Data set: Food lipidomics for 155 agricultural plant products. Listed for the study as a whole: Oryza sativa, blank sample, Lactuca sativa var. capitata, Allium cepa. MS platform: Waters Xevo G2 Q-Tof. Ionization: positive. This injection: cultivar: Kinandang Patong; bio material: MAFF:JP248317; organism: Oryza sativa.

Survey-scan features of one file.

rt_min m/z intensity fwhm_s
10.96 902.8213 9.5e2 5
10.96 102.0927 9.5e2 10
10.96 876.8043 6.1e2 4
10.97 1033.8395 7.7e2 5
10.97 1026.9351 7.3e2 7
10.97 1053.9961 6.2e2 3
10.99 169.0866 1.3e3 7
10.99 1055.9619 7.1e2 4
11.02 371.3170 1.0e3 4
11.02 995.8307 7.1e2 3
11.02 444.4113 6.6e2 5
11.03 190.9596 1.3e3 5
11.03 171.1472 9.3e2 5
11.03 449.3351 6.4e2 6
11.03 190.9586 1.3e3 38
11.04 433.3275 7.6e2 2
11.04 413.2635 8.0e2 4
11.04 183.0993 8.0e2 2
11.04 429.3795 6.8e2 3
11.05 151.0937 9.1e2 7
11.05 116.1087 8.4e2 2
11.05 428.3828 8.1e2 4
11.05 1053.9481 7.7e2 2
11.05 171.1347 7.0e2 2
11.05 149.9318 2.0e3 124
11.05 1015.9479 1.2e3 4
11.05 485.4356 6.0e2 2
11.05 260.1468 5.9e2 6
11.06 976.9200 1.7e3 12
11.06 979.8471 6.8e2 2
11.07 213.1144 8.0e2 4
11.07 975.9502 8.6e2 1
11.07 193.1512 6.7e2 3
11.07 427.3765 1.9e3 32
11.07 111.0908 6.3e2 4
11.07 259.1817 6.3e2 2
11.08 103.1124 1.6e3 13
11.08 420.3205 1.5e3 9
11.08 399.3463 1.4e3 14
11.08 229.1044 8.3e2 2
11.08 900.8057 7.0e2 4
11.08 167.1052 7.9e2 3
11.09 293.1809 6.9e2 2
11.09 227.1307 1.3e3 11
11.09 151.0965 8.3e2 26
11.09 123.0796 6.7e2 5
11.10 171.1483 1.7e3 7
11.10 205.0878 8.9e2 4
11.10 309.2285 6.8e2 5
11.11 399.3479 1.1e3 23
11.11 1127.0708 8.3e2 6
11.12 188.9580 1.6e3 30
11.12 985.8397 7.2e2 8
11.12 1078.9955 6.5e2 2
11.12 1128.0911 6.3e2 5
11.12 139.0450 6.3e2 4
11.15 983.8487 2.0e3 9
11.15 157.0857 8.9e2 6
11.16 1032.9583 1.1e3 12
11.17 1005.9569 1.9e3 6
11.17 984.8384 1.2e3 6
11.17 977.9274 1.1e3 8
11.17 1032.9409 9.8e2 7
11.20 1002.9401 1.4e3 11
11.20 1033.9811 1.2e3 5
11.20 1059.9744 9.3e2 6
11.20 223.1266 8.1e2 8
11.22 1010.8554 1.8e3 9
11.22 977.9114 1.2e3 7
11.22 874.7923 7.4e2 5
11.23 211.1345 7.1e2 16
11.23 371.3217 6.4e2 6
11.24 1003.9526 2.0e3 5
11.24 1106.0178 8.4e2 6
11.24 201.1109 7.1e2 8
11.24 226.1782 6.5e2 9
11.24 445.4083 6.5e2 4
11.24 1060.9619 6.5e2 12
11.24 237.1729 5.9e2 16
11.26 1058.9790 1.1e3 7
11.26 900.7935 6.9e2 4
11.27 171.1455 1.4e3 5
11.27 874.7773 9.3e2 9
11.27 1011.8603 9.1e2 6
11.27 988.8019 8.1e2 8
11.28 1058.9564 8.7e2 9
11.28 128.1050 6.8e2 4
11.30 157.0883 6.0e2 3
11.31 103.1146 8.6e2 8
11.32 205.0879 8.4e2 4
11.33 171.1511 1.1e3 14
11.33 185.1138 9.2e2 4
11.36 1035.8665 9.2e2 10
11.36 1040.9674 8.8e2 8
11.36 166.9544 7.0e2 4
11.37 850.7823 5.9e2 7
11.38 449.3432 7.6e2 10
11.38 1028.9491 7.5e2 7
11.40 1055.9657 2.0e3 4
11.40 420.3150 1.4e3 21
